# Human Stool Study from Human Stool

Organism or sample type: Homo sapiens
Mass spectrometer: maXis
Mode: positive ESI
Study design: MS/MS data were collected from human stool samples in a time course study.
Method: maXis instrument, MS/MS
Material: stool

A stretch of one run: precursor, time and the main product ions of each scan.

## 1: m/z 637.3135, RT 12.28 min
mz:637.313 int:34; mz:583.256 int:7; mz:582.252 int:35; mz:581.250 int:100; mz:527.191 int:3; mz:526.190 int:10; mz:525.186 int:43; mz:469.123 int:10;
mz:394.095 int:8; mz:393.091 int:51; mz:338.031 int:5; mz:337.028 int:38; mz:327.233 int:3; mz:295.112 int:3; mz:239.049 int:8; mz:189.166 int:4;
mz:147.119 int:10

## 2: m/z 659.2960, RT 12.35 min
mz:659.294 int:100; mz:657.463 int:4; mz:656.373 int:3; mz:583.254 int:4; mz:391.157 int:4; mz:337.172 int:3; mz:336.262 int:3; mz:335.255 int:7;
mz:313.275 int:12; mz:309.257 int:3; mz:301.145 int:4; mz:300.264 int:5; mz:299.261 int:13; mz:297.282 int:4; mz:282.254 int:4; mz:281.248 int:9;
mz:265.253 int:4; mz:263.245 int:8; mz:245.225 int:4; mz:229.161 int:4; mz:194.158 int:4; mz:165.162 int:4; mz:165.094 int:5; mz:147.121 int:7;
mz:133.106 int:4; mz:127.118 int:4; mz:121.102 int:4; mz:111.119 int:4

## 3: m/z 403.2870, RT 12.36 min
mz:403.287 int:17; mz:191.109 int:10; mz:178.096 int:5; mz:177.093 int:33; mz:163.077 int:11; mz:151.078 int:5; mz:149.097 int:4; mz:138.065 int:12;
mz:137.062 int:100; mz:120.083 int:3; mz:109.067 int:6

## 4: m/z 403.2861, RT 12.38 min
mz:403.284 int:12; mz:191.108 int:7; mz:178.096 int:4; mz:177.093 int:26; mz:163.077 int:11; mz:151.078 int:3; mz:138.065 int:9; mz:137.062 int:100;
mz:120.082 int:4; mz:109.066 int:5

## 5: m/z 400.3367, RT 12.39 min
mz:191.109 int:10; mz:177.093 int:27; mz:163.078 int:13; mz:151.078 int:4; mz:149.097 int:3; mz:138.065 int:9; mz:137.062 int:100; mz:109.067 int:4

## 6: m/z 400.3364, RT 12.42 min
mz:191.108 int:11; mz:178.096 int:4; mz:177.093 int:32; mz:163.150 int:3; mz:163.077 int:14; mz:151.076 int:5; mz:149.097 int:3; mz:138.065 int:10;
mz:137.061 int:100; mz:135.119 int:3; mz:121.104 int:3; mz:113.062 int:5; mz:109.103 int:4; mz:109.066 int:5; mz:95.087 int:4

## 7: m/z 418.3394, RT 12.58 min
mz:418.337 int:27; mz:401.338 int:9; mz:400.336 int:23; mz:386.283 int:9; mz:297.281 int:10; mz:279.270 int:7; mz:273.223 int:14; mz:255.213 int:15;
mz:191.108 int:29; mz:189.091 int:8; mz:178.098 int:9; mz:177.093 int:73; mz:175.076 int:7; mz:164.084 int:7; mz:163.077 int:14; mz:161.131 int:10;
mz:161.063 int:7; mz:159.119 int:6; mz:153.057 int:9; mz:152.082 int:9; mz:151.077 int:57; mz:150.069 int:7; mz:149.135 int:6; mz:138.067 int:28;
mz:137.061 int:100; mz:136.055 int:17; mz:109.102 int:5; mz:109.065 int:8

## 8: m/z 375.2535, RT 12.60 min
mz:375.249 int:24; mz:357.257 int:5; mz:354.193 int:8; mz:352.198 int:5; mz:351.198 int:5; mz:349.188 int:9; mz:336.191 int:7; mz:333.186 int:5;
mz:331.174 int:7; mz:329.159 int:5; mz:298.283 int:13; mz:297.280 int:47; mz:281.126 int:8; mz:280.273 int:20; mz:279.270 int:100; mz:262.264 int:5;
mz:261.260 int:6; mz:237.221 int:5; mz:201.159 int:7; mz:163.152 int:7; mz:149.129 int:7; mz:146.996 int:5; mz:137.130 int:6; mz:123.119 int:6;
mz:121.104 int:13; mz:119.087 int:6; mz:111.121 int:7; mz:109.104 int:8

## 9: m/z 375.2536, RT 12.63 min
mz:375.254 int:35; mz:354.207 int:11; mz:352.200 int:8; mz:351.202 int:13; mz:333.204 int:6; mz:298.283 int:32; mz:297.279 int:100; mz:297.127 int:7;
mz:280.270 int:48; mz:279.310 int:12; mz:279.270 int:91; mz:265.196 int:7; mz:257.156 int:9; mz:233.114 int:10; mz:227.139 int:6; mz:197.021 int:9;
mz:191.190 int:7; mz:149.131 int:6; mz:139.139 int:6; mz:135.112 int:9; mz:123.120 int:7; mz:122.105 int:10; mz:121.102 int:11; mz:112.059 int:6;
mz:109.100 int:10; mz:107.088 int:16; mz:95.088 int:23; mz:94.072 int:11

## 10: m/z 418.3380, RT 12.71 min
mz:418.338 int:8; mz:400.331 int:7; mz:361.273 int:6; mz:274.227 int:18; mz:273.221 int:61; mz:256.213 int:8; mz:255.212 int:44; mz:192.114 int:13;
mz:191.107 int:36; mz:177.092 int:29; mz:173.134 int:9; mz:163.076 int:13; mz:161.133 int:53; mz:159.120 int:6; mz:153.082 int:6; mz:152.080 int:46;
mz:151.077 int:100; mz:150.064 int:10; mz:147.115 int:13; mz:145.100 int:8; mz:138.067 int:10; mz:137.060 int:21; mz:136.053 int:9; mz:135.118 int:8;
mz:133.104 int:9; mz:123.081 int:7; mz:121.101 int:8; mz:95.088 int:6

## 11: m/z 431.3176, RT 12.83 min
mz:431.319 int:17; mz:416.355 int:4; mz:415.357 int:20; mz:414.353 int:56; mz:205.126 int:5; mz:203.109 int:4; mz:192.111 int:4; mz:191.108 int:27;
mz:189.093 int:6; mz:177.092 int:6; mz:175.077 int:3; mz:165.093 int:5; mz:164.084 int:6; mz:163.075 int:3; mz:152.084 int:14; mz:151.077 int:100;
mz:150.069 int:23; mz:138.070 int:3; mz:135.083 int:3; mz:123.084 int:3

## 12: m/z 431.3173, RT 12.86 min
mz:431.317 int:12; mz:415.355 int:18; mz:414.353 int:68; mz:375.208 int:3; mz:216.136 int:4; mz:205.125 int:6; mz:203.111 int:4; mz:192.114 int:3;
mz:191.108 int:33; mz:189.093 int:6; mz:188.106 int:3; mz:177.093 int:7; mz:175.078 int:3; mz:165.092 int:4; mz:164.085 int:6; mz:163.074 int:4;
mz:152.082 int:20; mz:151.077 int:100; mz:150.069 int:29; mz:137.061 int:4

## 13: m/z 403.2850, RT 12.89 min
mz:403.284 int:100; mz:401.268 int:17; mz:387.349 int:21; mz:385.422 int:18; mz:384.332 int:22; mz:378.232 int:16; mz:360.334 int:18; mz:285.261 int:22;
mz:267.062 int:17; mz:253.083 int:24; mz:245.217 int:19; mz:195.145 int:18; mz:168.997 int:16; mz:166.090 int:25; mz:163.122 int:15; mz:159.115 int:16;
mz:155.010 int:33; mz:147.116 int:17; mz:145.106 int:16; mz:141.028 int:16; mz:138.057 int:15; mz:138.035 int:15; mz:137.009 int:25; mz:135.116 int:23;
mz:126.040 int:30; mz:118.093 int:15; mz:109.103 int:27; mz:102.058 int:15

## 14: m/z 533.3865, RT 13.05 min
mz:533.387 int:22; mz:409.324 int:4; mz:408.321 int:25; mz:407.317 int:100; mz:389.307 int:4

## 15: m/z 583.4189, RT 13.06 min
mz:300.143 int:23; mz:299.142 int:100; mz:286.133 int:12; mz:271.147 int:6; mz:269.109 int:7; mz:249.168 int:5; mz:224.157 int:6; mz:219.138 int:5;
mz:209.136 int:5; mz:199.151 int:5; mz:197.134 int:5; mz:185.134 int:7; mz:183.116 int:7; mz:175.149 int:7; mz:173.135 int:7; mz:169.104 int:8;
mz:159.118 int:12; mz:157.101 int:8; mz:149.099 int:6; mz:147.119 int:7; mz:145.101 int:8; mz:135.081 int:5; mz:133.101 int:6; mz:131.087 int:8;
mz:129.071 int:5; mz:125.099 int:9; mz:119.088 int:7; mz:109.105 int:6

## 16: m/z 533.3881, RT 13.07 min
mz:533.387 int:28; mz:409.325 int:4; mz:408.320 int:27; mz:407.318 int:100; mz:389.309 int:7

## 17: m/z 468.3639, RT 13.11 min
mz:468.364 int:100; mz:466.545 int:6; mz:417.335 int:4; mz:368.357 int:7; mz:324.291 int:4; mz:312.270 int:4; mz:306.298 int:6; mz:305.286 int:22;
mz:294.268 int:4; mz:270.273 int:5; mz:256.267 int:5; mz:227.110 int:4; mz:218.967 int:5; mz:211.115 int:5; mz:195.120 int:5; mz:190.090 int:5;
mz:188.069 int:5; mz:186.066 int:31; mz:168.041 int:4; mz:166.098 int:6; mz:165.097 int:6; mz:153.133 int:4; mz:149.050 int:5; mz:148.077 int:4;
mz:135.120 int:8; mz:125.098 int:4; mz:107.091 int:4; mz:98.932 int:4

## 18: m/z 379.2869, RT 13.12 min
mz:379.285 int:100; mz:377.338 int:8; mz:377.251 int:8; mz:361.320 int:9; mz:353.328 int:8; mz:321.270 int:6; mz:319.263 int:20; mz:277.177 int:6;
mz:238.043 int:6; mz:213.024 int:6; mz:199.117 int:6; mz:186.022 int:7; mz:185.011 int:8; mz:184.073 int:6; mz:174.997 int:8; mz:155.040 int:6;
mz:155.006 int:8; mz:153.000 int:6; mz:149.137 int:10; mz:146.128 int:6; mz:135.116 int:6; mz:131.006 int:7; mz:126.038 int:11; mz:116.078 int:7;
mz:115.054 int:6; mz:110.065 int:7; mz:107.095 int:6; mz:98.975 int:6

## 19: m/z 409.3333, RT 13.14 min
mz:409.332 int:100; mz:407.326 int:19; mz:393.363 int:10; mz:328.252 int:9; mz:308.298 int:13; mz:303.228 int:9; mz:300.293 int:9; mz:279.167 int:8;
mz:263.243 int:8; mz:263.123 int:9; mz:242.072 int:8; mz:225.092 int:9; mz:215.179 int:8; mz:209.020 int:8; mz:203.185 int:14; mz:191.107 int:8;
mz:189.016 int:9; mz:178.182 int:9; mz:177.098 int:9; mz:171.115 int:12; mz:147.119 int:8; mz:135.121 int:16; mz:135.085 int:8; mz:134.962 int:8;
mz:116.988 int:9; mz:111.116 int:9; mz:107.105 int:9; mz:99.933 int:9

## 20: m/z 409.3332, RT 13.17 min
mz:409.331 int:100; mz:407.358 int:10; mz:407.322 int:17; mz:407.244 int:6; mz:367.297 int:7; mz:282.287 int:7; mz:258.190 int:6; mz:232.215 int:6;
mz:212.109 int:6; mz:203.176 int:7; mz:200.944 int:7; mz:196.079 int:7; mz:191.112 int:6; mz:189.130 int:10; mz:189.092 int:8; mz:173.140 int:9;
mz:171.115 int:9; mz:163.146 int:9; mz:161.129 int:10; mz:157.068 int:6; mz:156.135 int:6; mz:151.075 int:8; mz:147.044 int:7; mz:145.104 int:10;
mz:126.096 int:14; mz:121.103 int:7; mz:109.103 int:7; mz:95.090 int:11

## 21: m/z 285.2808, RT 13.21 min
mz:269.227 int:69; mz:259.204 int:44; mz:215.141 int:41; mz:214.172 int:36; mz:203.146 int:40; mz:199.146 int:79; mz:197.134 int:35; mz:191.147 int:56;
mz:185.135 int:38; mz:173.135 int:56; mz:173.096 int:35; mz:171.121 int:47; mz:165.132 int:49; mz:163.115 int:55; mz:162.100 int:49; mz:159.121 int:40;
mz:157.097 int:100; mz:145.102 int:98; mz:145.061 int:45; mz:135.118 int:41; mz:133.105 int:50; mz:131.088 int:79; mz:119.084 int:77; mz:107.088 int:75;
mz:105.071 int:42; mz:103.056 int:36; mz:95.085 int:70; mz:91.058 int:37

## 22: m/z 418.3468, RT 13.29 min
mz:418.346 int:4; mz:416.432 int:4; mz:189.093 int:5; mz:178.095 int:20; mz:177.092 int:100; mz:176.081 int:5; mz:175.077 int:12; mz:163.077 int:4;
mz:159.082 int:5; mz:151.075 int:5; mz:150.069 int:27; mz:149.097 int:6; mz:138.069 int:13; mz:137.061 int:11; mz:121.066 int:7; mz:95.087 int:3

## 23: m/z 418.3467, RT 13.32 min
mz:416.431 int:6; mz:403.222 int:3; mz:371.228 int:7; mz:341.285 int:3; mz:335.205 int:4; mz:241.194 int:4; mz:189.092 int:4; mz:178.096 int:16;
mz:177.092 int:100; mz:176.084 int:6; mz:175.077 int:21; mz:159.081 int:5; mz:151.074 int:7; mz:150.069 int:25; mz:149.096 int:8; mz:149.062 int:3;
mz:147.119 int:4; mz:138.068 int:8; mz:137.061 int:17; mz:121.066 int:7; mz:109.103 int:4; mz:95.088 int:5

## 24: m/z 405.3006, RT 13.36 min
mz:405.299 int:100; mz:403.281 int:17; mz:386.386 int:9; mz:362.344 int:23; mz:317.251 int:17; mz:223.107 int:9; mz:213.160 int:9; mz:213.042 int:11;
mz:203.175 int:8; mz:203.025 int:11; mz:199.251 int:9; mz:199.031 int:15; mz:189.130 int:13; mz:189.009 int:11; mz:185.013 int:20; mz:179.108 int:35;
mz:170.990 int:12; mz:161.097 int:10; mz:133.102 int:28; mz:131.085 int:9; mz:128.033 int:10; mz:127.041 int:12; mz:126.039 int:87; mz:119.090 int:10;
mz:107.086 int:12; mz:105.071 int:9; mz:99.033 int:9; mz:98.984 int:9

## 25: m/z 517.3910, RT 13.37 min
mz:517.391 int:100; mz:515.495 int:2; mz:515.416 int:4; mz:515.378 int:2; mz:514.516 int:2; mz:514.430 int:2; mz:514.396 int:1; mz:511.465 int:1;
mz:474.196 int:2; mz:417.360 int:1; mz:371.352 int:2; mz:370.354 int:1; mz:363.171 int:1; mz:357.335 int:2; mz:356.333 int:4; mz:314.291 int:1;
mz:293.163 int:1; mz:265.185 int:1; mz:264.265 int:2; mz:239.163 int:1; mz:238.141 int:2; mz:226.253 int:1; mz:224.097 int:1; mz:222.197 int:1;
mz:171.118 int:1; mz:167.080 int:1; mz:137.116 int:1; mz:136.114 int:1

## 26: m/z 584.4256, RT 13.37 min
mz:584.430 int:3; mz:504.365 int:3; mz:301.155 int:15; mz:300.144 int:19; mz:299.141 int:100; mz:288.150 int:7; mz:287.131 int:4; mz:286.194 int:5;
mz:286.132 int:17; mz:235.153 int:3; mz:223.150 int:3; mz:221.156 int:7; mz:201.165 int:3; mz:199.156 int:4; mz:197.133 int:5; mz:195.119 int:5;
mz:185.133 int:3; mz:183.118 int:6; mz:171.118 int:6; mz:160.090 int:18; mz:159.117 int:6; mz:157.102 int:5; mz:153.092 int:4; mz:145.102 int:3;
mz:145.068 int:3; mz:143.090 int:3; mz:133.104 int:4; mz:119.087 int:7

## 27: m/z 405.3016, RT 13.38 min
mz:405.302 int:100; mz:403.413 int:10; mz:403.331 int:12; mz:403.278 int:12; mz:362.344 int:23; mz:318.253 int:10; mz:317.252 int:26; mz:268.141 int:9;
mz:255.092 int:11; mz:223.097 int:12; mz:199.031 int:15; mz:189.008 int:17; mz:185.011 int:13; mz:184.980 int:12; mz:180.110 int:10; mz:179.113 int:11;
mz:174.992 int:20; mz:170.995 int:27; mz:161.094 int:10; mz:155.006 int:20; mz:151.074 int:11; mz:149.132 int:10; mz:137.060 int:31; mz:133.103 int:14;
mz:127.039 int:15; mz:126.039 int:93; mz:119.088 int:10; mz:107.088 int:12

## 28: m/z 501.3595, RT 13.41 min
mz:501.363 int:59; mz:499.366 int:10; mz:498.365 int:15; mz:483.355 int:21; mz:482.474 int:11; mz:439.361 int:20; mz:421.142 int:11; mz:376.298 int:15;
mz:375.290 int:100; mz:370.173 int:15; mz:357.275 int:13; mz:354.337 int:12; mz:277.098 int:10; mz:264.278 int:21; mz:255.206 int:13; mz:234.088 int:12;
mz:201.130 int:11; mz:193.046 int:14; mz:191.102 int:11; mz:178.992 int:11; mz:172.079 int:12; mz:166.094 int:23; mz:165.093 int:33; mz:164.117 int:10;
mz:159.118 int:14; mz:147.040 int:11; mz:132.093 int:10; mz:122.098 int:10

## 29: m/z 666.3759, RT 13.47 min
mz:666.374 int:3; mz:623.324 int:6; mz:622.320 int:37; mz:621.318 int:100; mz:566.258 int:8; mz:565.253 int:20; mz:510.192 int:13; mz:509.191 int:42;
mz:454.130 int:3; mz:453.129 int:14; mz:434.161 int:5; mz:433.159 int:15; mz:377.092 int:4; mz:336.181 int:5; mz:335.180 int:13; mz:321.032 int:4;
mz:280.123 int:4; mz:279.118 int:22; mz:271.209 int:12; mz:245.001 int:4; mz:223.054 int:13; mz:216.147 int:3; mz:215.145 int:11; mz:147.120 int:3

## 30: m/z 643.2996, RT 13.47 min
mz:643.300 int:100; mz:641.498 int:4; mz:641.445 int:2; mz:640.586 int:1; mz:623.454 int:2; mz:614.122 int:1; mz:511.198 int:2; mz:509.182 int:2;
mz:454.148 int:2; mz:437.773 int:1; mz:375.179 int:3; mz:371.211 int:2; mz:355.264 int:1; mz:338.326 int:2; mz:337.184 int:2; mz:282.281 int:3;
mz:279.117 int:2; mz:265.252 int:1; mz:250.116 int:1; mz:235.133 int:2; mz:235.051 int:3; mz:232.146 int:1; mz:201.162 int:1; mz:194.058 int:2;
mz:184.042 int:2; mz:174.132 int:2; mz:136.085 int:1; mz:131.115 int:1
